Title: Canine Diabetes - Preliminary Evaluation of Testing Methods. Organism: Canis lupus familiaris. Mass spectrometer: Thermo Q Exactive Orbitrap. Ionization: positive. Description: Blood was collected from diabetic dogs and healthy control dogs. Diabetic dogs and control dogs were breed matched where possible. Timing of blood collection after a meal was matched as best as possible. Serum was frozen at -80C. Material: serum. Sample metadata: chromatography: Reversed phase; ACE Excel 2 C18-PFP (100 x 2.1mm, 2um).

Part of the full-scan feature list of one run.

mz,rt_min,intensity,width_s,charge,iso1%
230.9821,1.21,1.3e5,6,-,-
196.9729,1.21,1.3e5,5,-,-
83.0069,1.21,1.3e5,3,-,-
194.0399,1.21,1.3e5,5,-,-
212.9454,1.21,1.2e5,4,-,-
178.9839,1.21,1.1e5,4,-,-
207.9660,1.21,9.9e4,6,-,-
226.0375,1.21,8.9e4,4,-,-
207.0076,1.21,8.6e4,6,-,-
161.0023,1.21,8.5e4,6,-,-
124.0148,1.21,8.3e4,5,-,-
183.0165,1.21,7.6e4,3,-,-
163.0027,1.21,7.4e4,9,-,-
244.9929,1.21,7.4e4,3,-,-
122.5370,1.21,7.4e4,3,-,-
113.9636,1.22,6.9e5,94,-,-
98.5121,1.22,6.3e5,6,-,-
99.5123,1.22,2.6e5,4,-,-
124.0337,1.22,2.5e5,5,-,-
187.1074,1.22,2.5e5,5,-,-
104.0220,1.22,2.5e5,5,-,-
242.9973,1.22,2.4e5,4,-,-
149.0813,1.22,2.0e5,2,-,-
97.9913,1.22,1.9e5,14,-,-
92.0257,1.22,1.8e5,5,-,-
152.0680,1.22,1.5e5,3,-,-
100.5100,1.22,1.4e5,3,-,-
176.0915,1.22,1.2e5,4,-,-
211.0385,1.22,1.2e5,4,-,-
111.0202,1.22,1.1e5,4,-,-
107.0397,1.22,1.1e5,4,-,-
226.9873,1.22,9.3e4,4,-,-
95.0167,1.22,8.7e4,3,-,-
200.0401,1.22,7.9e4,3,-,-
101.0310,1.22,7.6e4,4,-,-
143.0814,1.23,6.2e5,3,-,-
134.1174,1.23,5.5e5,3,-,-
212.1025,1.23,3.0e5,3,-,-
179.0127,1.23,1.9e5,6,-,-
134.0228,1.23,1.3e5,3,-,-
131.9741,1.23,1.3e5,79,-,-
174.0338,1.23,1.2e5,6,-,-
140.9870,1.23,1.1e5,6,-,-
202.0286,1.23,9.9e4,6,-,-
128.9506,1.23,9.6e4,6,-,-
171.0627,1.23,8.3e4,8,-,-
132.1018,1.24,6.7e5,3,-,-
244.1108,1.24,3.7e5,3,-,-
134.0810,1.24,3.2e5,5,-,-
192.1049,1.24,1.5e5,3,-,-
188.9870,1.24,1.4e5,6,-,-
170.9765,1.24,1.3e5,6,-,-
212.0035,1.24,9.0e4,2,-,-
124.0393,1.26,8.8e5,3,-,-
88.0393,1.26,4.3e5,4,-,-
102.0913,1.26,2.8e5,6,-,-
242.1605,1.26,1.5e5,4,-,-
202.0502,1.26,1.1e5,3,-,-
185.0230,1.26,9.9e4,27,-,-
139.0306,1.26,8.0e4,9,-,-
184.9851,1.27,5.2e5,319,-,-
157.0970,1.27,5.1e5,3,-,-
159.0762,1.27,3.2e5,3,-,-
126.0912,1.27,8.0e4,4,-,-
167.0370,1.28,4.4e5,4,-,-
186.0982,1.28,3.5e5,3,-,-
143.5391,1.28,1.7e5,3,-,-
132.0311,1.28,1.6e5,3,-,-
120.0556,1.28,1.1e5,68,-,-
135.0655,1.28,8.1e4,4,-,-
195.9679,1.28,7.7e4,59,-,-
155.0812,1.30,4.7e5,3,-,-
211.0685,1.30,4.5e5,4,-,-
172.0601,1.30,2.4e5,4,-,-
134.5337,1.30,2.1e5,4,-,-
145.0350,1.30,1.6e5,20,-,-
123.0259,1.30,1.1e5,5,-,-
167.9768,1.30,1.0e5,74,-,-
88.5208,1.30,9.4e4,60,-,-
102.5355,1.30,8.7e4,12,-,-
219.1334,1.31,8.2e5,4,-,-
259.0918,1.31,3.9e5,3,-,-
212.1388,1.31,3.6e5,3,-,-
127.0340,1.31,2.9e5,3,-,-
120.5363,1.31,1.7e5,4,-,-
100.0289,1.31,1.7e5,59,-,-
139.0179,1.31,7.9e4,4,-,-
143.0396,1.31,7.5e4,16,-,-
194.0478,1.33,4.0e5,4,-,-
183.9883,1.33,1.4e5,81,-,-
82.5371,1.33,1.4e5,11,-,-
138.0524,1.34,4.5e5,4,-,-
120.0236,1.34,4.1e5,60,-,-
148.0601,1.34,2.0e5,4,-,-
111.0552,1.34,2.0e5,5,-,-
162.9971,1.34,1.5e5,41,-,-
151.0347,1.34,1.4e5,51,-,-
119.0010,1.34,8.9e4,10,-,-
140.0455,1.34,8.7e4,3,-,-
186.0869,1.34,8.5e4,3,-,-
161.1281,1.34,8.4e4,4,-,-
90.9766,1.36,1.8e5,75,-,-
110.0601,1.36,1.3e5,6,-,-
168.0990,1.36,1.1e5,5,-,-
146.0447,1.37,7.0e5,4,-,-
247.0918,1.37,6.5e5,4,-,-
113.0345,1.37,6.0e5,4,-,-
172.5416,1.37,3.4e5,4,2,24
126.0259,1.37,1.0e5,3,-,-
184.0494,1.37,9.1e4,3,-,-
148.1332,1.38,2.0e5,6,-,-
116.5281,1.38,1.7e5,4,-,-
198.0868,1.38,1.4e5,4,-,-
157.0469,1.38,1.2e5,7,-,-
269.0737,1.40,4.4e5,4,-,-
129.0657,1.40,1.6e5,5,-,-
125.5334,1.40,1.1e5,4,-,-
170.0243,1.41,3.5e5,5,-,-
188.0346,1.41,3.0e5,3,-,-
234.0102,1.41,2.9e5,4,-,-
186.9805,1.41,2.3e5,82,-,-
74.0233,1.41,1.4e5,4,-,-
249.9823,1.41,7.9e4,3,-,-
176.0131,1.41,7.9e4,62,-,-
205.0636,1.41,7.6e4,6,-,-
194.0222,1.41,7.3e4,3,-,-
132.1129,1.42,2.8e5,4,-,-
255.1333,1.42,1.2e5,4,-,-
141.9778,1.42,9.7e4,69,-,-
90.0197,1.42,8.1e4,59,-,-
209.0553,1.43,4.3e5,4,-,-
170.5145,1.43,1.9e5,4,-,-
155.0447,1.43,1.7e5,4,-,-
329.0284,1.43,1.5e5,4,-,-
160.0256,1.43,1.4e5,4,-,-
179.0448,1.43,1.2e5,4,-,-
345.0007,1.43,9.4e4,4,-,-
180.5392,1.43,7.4e4,3,-,-
131.0450,1.45,4.7e5,4,-,-
176.0551,1.45,2.9e5,5,-,-
162.5281,1.45,2.3e5,4,-,-
183.0418,1.45,2.2e5,4,-,-
172.0348,1.45,1.2e5,3,-,-
134.0447,1.45,1.1e5,6,-,-
136.0616,1.46,5.3e5,4,-,-
229.1178,1.46,2.2e5,6,-,-
156.0628,1.48,9.2e5,4,-,-
174.0384,1.48,4.4e5,4,-,-
212.1025,1.48,1.3e5,5,-,-
179.1387,1.48,7.9e4,4,-,-
190.0121,1.48,7.3e4,3,-,-
186.1121,1.49,7.2e5,7,1,11
124.0968,1.49,1.8e5,4,-,-
107.0702,1.49,1.7e5,4,-,-
150.0773,1.49,1.3e5,4,-,-
193.0969,1.52,1.3e5,3,-,-
121.0719,1.52,1.3e5,25,-,-
152.9469,1.52,7.9e4,10,-,-
131.0338,1.53,3.9e5,4,-,-
159.0762,1.53,2.6e5,4,-,-
137.0266,1.53,2.4e5,4,-,-
123.5178,1.53,1.9e5,4,-,-
259.0783,1.53,9.6e4,4,-,-
171.0262,1.53,9.2e4,3,-,-
154.0973,1.55,9.3e4,3,-,-
199.0631,1.55,8.6e4,3,-,-
181.0525,1.56,5.1e5,4,1,6
202.1071,1.56,1.5e5,9,-,-
153.9555,1.56,1.2e5,74,-,-
178.0860,1.56,1.2e5,5,-,-
112.0869,1.57,3.2e5,4,-,-
413.1630,1.57,2.6e5,6,1,43
111.0391,1.57,2.2e5,6,-,-
70.0652,1.57,1.1e5,4,-,-
186.0469,1.57,1.1e5,5,-,-
190.0020,1.57,8.9e4,51,-,-
387.1617,1.57,8.5e4,5,-,-
197.0794,1.57,7.6e4,3,-,-
569.1806,1.58,7.6e5,4,1,22
358.0550,1.58,4.0e5,5,1,11
293.0761,1.58,3.9e5,4,2,24
143.0580,1.58,2.3e5,4,-,-
429.6245,1.58,2.2e5,3,2,34
108.5363,1.58,1.8e5,5,-,-
320.1078,1.58,1.8e5,5,-,-
171.0397,1.58,1.6e5,5,-,-
302.0973,1.58,1.4e5,5,-,-
81.0446,1.58,1.4e5,4,-,-
184.0714,1.58,1.3e5,5,-,-
374.0263,1.58,1.1e5,5,-,-
257.0994,1.58,1.0e5,5,-,-
312.0586,1.58,1.0e5,5,-,-
391.1815,1.58,9.5e4,5,-,-
73.0283,1.58,8.6e4,3,-,-
107.9504,1.58,7.6e4,75,-,-
133.0491,1.58,7.5e4,7,-,-
517.1883,1.60,5.3e5,3,1,25
348.0691,1.60,3.3e5,4,-,-
135.9453,1.60,2.5e5,271,-,-
124.0630,1.60,2.0e5,5,-,-
